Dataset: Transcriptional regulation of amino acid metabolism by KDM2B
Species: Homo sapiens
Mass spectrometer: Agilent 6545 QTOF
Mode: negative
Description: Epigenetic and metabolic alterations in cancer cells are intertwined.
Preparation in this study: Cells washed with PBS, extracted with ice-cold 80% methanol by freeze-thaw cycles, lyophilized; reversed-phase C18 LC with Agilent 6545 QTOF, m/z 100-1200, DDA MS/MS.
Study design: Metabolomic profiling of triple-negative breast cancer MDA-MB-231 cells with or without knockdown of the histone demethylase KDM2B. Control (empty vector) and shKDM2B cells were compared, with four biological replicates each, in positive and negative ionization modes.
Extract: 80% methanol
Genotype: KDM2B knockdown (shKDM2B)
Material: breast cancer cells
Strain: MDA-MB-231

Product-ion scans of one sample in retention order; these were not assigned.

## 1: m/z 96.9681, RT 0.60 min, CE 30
* 70.9317/5
* 78.9574/100
* 79.9557/14

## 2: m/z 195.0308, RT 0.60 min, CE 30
* 89.0041/3
* 130.9910/4
* 158.8449/3
* 160.8403/100

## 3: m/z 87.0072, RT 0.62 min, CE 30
* 61.4879/17
* 71.6678/40
* 87.0073/100

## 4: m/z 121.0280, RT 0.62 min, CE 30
* 50.4475/5
* 60.2280/5
* 61.1069/5
* 69.9871/5
* 121.0279/100

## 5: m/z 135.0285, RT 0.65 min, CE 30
* 75.0074/100
* 91.1281/41
* 93.0312/51
* 107.0349/40
* 118.0653/36
* 135.0295/73

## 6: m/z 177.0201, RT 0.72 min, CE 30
* 78.9573/9
* 92.9938/2
* 100.0079/13
* 101.0036/100
* 131.0151/5
* 133.0307/20
* 141.8675/9
* 146.0257/36
* 175.0038/17
* 177.0197/8

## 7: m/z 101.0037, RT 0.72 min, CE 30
* 70.9317/8
* 71.2558/15
* 94.6426/8
* 101.0036/100

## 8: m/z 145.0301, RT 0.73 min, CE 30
* 84.1068/8
* 87.0244/23
* 97.9070/7
* 101.0036/25
* 129.1450/8
* 145.0300/100

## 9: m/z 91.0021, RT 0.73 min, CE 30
* 52.9550/79
* 61.9737/96
* 63.8859/85
* 67.0428/92
* 69.0666/100
* 72.9000/81
* 76.9143/87
* 78.0162/98
* 80.1077/98
* 83.9840/81

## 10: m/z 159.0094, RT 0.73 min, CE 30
* 72.0648/1
* 75.0074/1
* 100.0071/5
* 101.0036/19
* 102.9868/1
* 115.0190/1
* 130.9823/4
* 159.0102/100

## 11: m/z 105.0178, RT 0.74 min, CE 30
* 59.0124/16
* 70.9958/2
* 72.9917/59
* 75.0075/15
* 105.0178/100

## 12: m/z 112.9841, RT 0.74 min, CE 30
* 68.9942/100
* 112.9837/4

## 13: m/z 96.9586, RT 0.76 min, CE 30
* 78.9574/34
* 79.9557/4
* 96.9584/100

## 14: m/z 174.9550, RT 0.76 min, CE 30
* 72.9916/17
* 75.0074/7
* 100.0069/16
* 101.0037/33
* 118.9646/10
* 131.0137/6
* 132.0338/3
* 145.0289/15
* 146.0260/25
* 146.9594/100

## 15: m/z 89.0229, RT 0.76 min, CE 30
* 53.0524/5
* 59.0124/10
* 60.9915/8
* 72.9916/9
* 87.0075/6
* 89.0232/100

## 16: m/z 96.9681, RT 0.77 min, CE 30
* 71.3764/3
* 78.9574/100
* 79.9555/11

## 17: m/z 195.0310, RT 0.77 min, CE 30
* 70.9317/2
* 89.0033/3
* 130.9909/4
* 158.8449/3
* 160.8403/100

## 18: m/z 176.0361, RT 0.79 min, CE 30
* 72.9916/6
* 100.0077/26
* 101.0036/100
* 131.0153/8
* 133.0306/14
* 145.0280/8
* 146.0258/69
* 146.9610/9
* 174.0090/5
* 176.0341/9

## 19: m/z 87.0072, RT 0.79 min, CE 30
* 58.6278/22
* 87.0075/100

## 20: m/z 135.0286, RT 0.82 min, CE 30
* 70.0226/44
* 75.0074/66
* 87.0075/63
* 107.0349/53
* 135.0280/100

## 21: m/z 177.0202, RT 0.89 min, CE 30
* 78.9574/8
* 100.0076/11
* 101.0035/100
* 131.0148/6
* 133.0307/14
* 141.8671/6
* 146.0258/34
* 158.9247/3
* 175.0039/17
* 177.0194/9

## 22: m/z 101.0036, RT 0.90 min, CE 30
* 54.1469/7
* 57.0333/8
* 66.6107/6
* 71.2575/18
* 78.1268/7
* 101.0035/100

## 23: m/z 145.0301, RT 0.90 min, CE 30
* 72.5149/9
* 78.2554/6
* 79.3676/6
* 84.1229/6
* 87.0242/32
* 101.0036/30
* 145.0298/100

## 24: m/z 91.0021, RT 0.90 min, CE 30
* 50.6295/64
* 51.3551/73
* 62.0385/79
* 67.0131/73
* 69.7196/67
* 72.9916/100
* 74.2874/77
* 74.4121/64
* 78.6866/63

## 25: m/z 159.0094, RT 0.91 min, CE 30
* 72.0654/1
* 97.0644/1
* 100.0069/5
* 101.0036/16
* 101.8533/1
* 111.9868/1
* 114.9874/2
* 130.9824/4
* 141.8672/1
* 159.0102/100

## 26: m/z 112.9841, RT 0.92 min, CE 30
* 68.9942/100
* 71.3380/3
* 112.9837/5

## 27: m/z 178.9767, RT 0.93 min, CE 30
* 58.9931/13
* 72.9408/3
* 80.8949/3
* 89.0042/3
* 90.9969/19
* 101.0036/7
* 134.9862/100
* 143.8643/3
* 150.9524/5
* 178.9766/28

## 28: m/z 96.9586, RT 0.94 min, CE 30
* 71.6689/2
* 78.9574/37
* 79.9557/5
* 96.9584/100

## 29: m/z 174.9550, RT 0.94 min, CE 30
* 72.9915/3
* 75.0073/4
* 100.0075/9
* 101.0035/15
* 118.9647/10
* 131.0151/3
* 145.0285/6
* 146.0257/9
* 146.9609/100

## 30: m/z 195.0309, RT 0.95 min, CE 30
* 61.0087/40
* 75.0074/28
* 89.0034/63
* 116.9981/39
* 130.9907/62
* 148.9824/68
* 160.8405/100
* 176.9770/26
* 190.9990/26
* 193.0153/38

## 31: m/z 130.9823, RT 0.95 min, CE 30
* 57.0791/27
* 60.6447/27
* 70.2058/100
* 97.7226/32

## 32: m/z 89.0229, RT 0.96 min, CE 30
* 53.8984/9
* 59.0124/14
* 60.9915/17
* 72.9419/9
* 89.0233/100

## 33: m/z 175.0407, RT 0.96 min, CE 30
* 101.0035/3
* 118.9646/9
* 146.0258/3
* 146.9609/100

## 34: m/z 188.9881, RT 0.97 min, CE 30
* 71.0975/2
* 101.0036/2
* 114.9875/22
* 115.9880/3
* 142.9829/100
* 143.9838/9
* 146.0108/2

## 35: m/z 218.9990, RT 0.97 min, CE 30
* 89.0233/3
* 112.9837/3
* 114.9873/9
* 142.9828/42
* 143.9838/4
* 146.9592/4
* 170.9773/12
* 172.9925/100
* 173.9937/11
* 190.9865/3

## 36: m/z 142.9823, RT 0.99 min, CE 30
* 70.0660/37
* 81.9267/7
* 86.0282/7
* 114.9872/100
* 142.9829/12

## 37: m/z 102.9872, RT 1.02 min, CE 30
* 67.3327/46
* 74.9926/100
* 85.7398/49
* 88.1824/42

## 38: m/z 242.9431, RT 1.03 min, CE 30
* 146.9593/60
* 174.9556/100
* 175.9566/2

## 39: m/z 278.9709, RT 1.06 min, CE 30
* 75.0074/100
* 112.9846/8
* 142.9955/50

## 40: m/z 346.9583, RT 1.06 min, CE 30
* 75.0075/52
* 112.9837/18
* 142.9942/100
* 143.9986/2

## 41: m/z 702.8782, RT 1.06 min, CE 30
* 112.9849/14
* 142.9942/7
* 158.9779/65
* 159.9788/5
* 180.9714/2
* 226.9658/100
* 227.9674/9
* 248.9624/2
* 294.9537/17
* 295.9550/2

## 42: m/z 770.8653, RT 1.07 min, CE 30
* 112.9838/16
* 142.9947/7
* 158.9779/53
* 159.9789/4
* 180.9714/4
* 226.9658/100
* 227.9684/7
* 248.9575/5
* 294.9532/27
* 295.9550/3

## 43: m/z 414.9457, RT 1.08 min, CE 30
* 75.0074/39
* 112.9837/21
* 142.9942/100
* 210.9847/3

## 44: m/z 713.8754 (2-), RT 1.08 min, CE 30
* 112.9837/100
* 158.9779/49
* 180.9713/28
* 226.9659/48
* 238.9324/14
* 248.9588/61
* 294.9540/22
* 316.9493/33
* 480.8648/13
* 548.8615/15

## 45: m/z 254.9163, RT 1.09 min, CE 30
* 78.9573/29
* 112.9847/8
* 186.9401/100

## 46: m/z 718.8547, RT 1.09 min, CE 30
* 112.9837/100
* 174.9556/20
* 226.9658/7
* 242.9445/20
* 378.8570/16
* 446.8409/41
* 532.7938/18
* 644.7972/6
* 662.8082/5
* 712.7814/12

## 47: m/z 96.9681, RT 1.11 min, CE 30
* 78.9574/100
* 96.9683/19

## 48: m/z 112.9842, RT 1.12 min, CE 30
* 50.0760/39
* 53.8196/41
* 68.9942/100
* 72.9449/48
* 74.7732/47
* 107.1800/44

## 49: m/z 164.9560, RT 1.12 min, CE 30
* 78.9574/15
* 96.9683/100

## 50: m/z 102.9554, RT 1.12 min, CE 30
* 57.3706/13
* 58.5126/13
* 64.5025/12
* 69.6821/100
* 74.9606/27
* 80.3456/13
* 82.9440/13
* 94.8850/14
* 97.7144/22

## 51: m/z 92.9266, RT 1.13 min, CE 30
* 51.0316/1
* 72.0439/2
* 76.0087/1
* 92.9267/100

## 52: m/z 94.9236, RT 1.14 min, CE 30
* 67.5623/1
* 75.5358/1
* 94.9236/100

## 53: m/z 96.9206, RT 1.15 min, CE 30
* 78.9574/100

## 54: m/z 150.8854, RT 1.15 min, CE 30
* 92.9267/100

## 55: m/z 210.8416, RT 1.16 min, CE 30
* 92.9267/100
* 94.9235/98
* 152.8829/3

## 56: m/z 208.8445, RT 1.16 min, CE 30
* 92.9267/100
* 150.8854/2

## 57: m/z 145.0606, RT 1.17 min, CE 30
* 54.9432/39
* 75.0900/36
* 82.9899/33
* 86.0115/34
* 102.0544/100
* 117.0534/40
* 127.0507/88
* 128.0344/99
* 145.0616/93

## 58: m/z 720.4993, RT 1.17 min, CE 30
* 92.9266/100
* 94.9235/68
* 96.9212/11
* 150.8855/9
* 152.8829/11
* 268.8011/15
* 430.7242/11
* 432.7227/15
* 434.7160/15
* 492.6824/14

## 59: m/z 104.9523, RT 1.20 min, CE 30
* 59.0124/68
* 72.9916/100
* 75.0074/37
* 76.9578/68
* 88.9866/32

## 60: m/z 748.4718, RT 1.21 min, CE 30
* 92.9267/100
* 94.9236/66
* 96.9204/10
* 150.8857/12
* 152.8825/11
* 208.8443/6
* 210.8423/6
* 266.8047/9
* 268.8009/13
* 270.7978/7
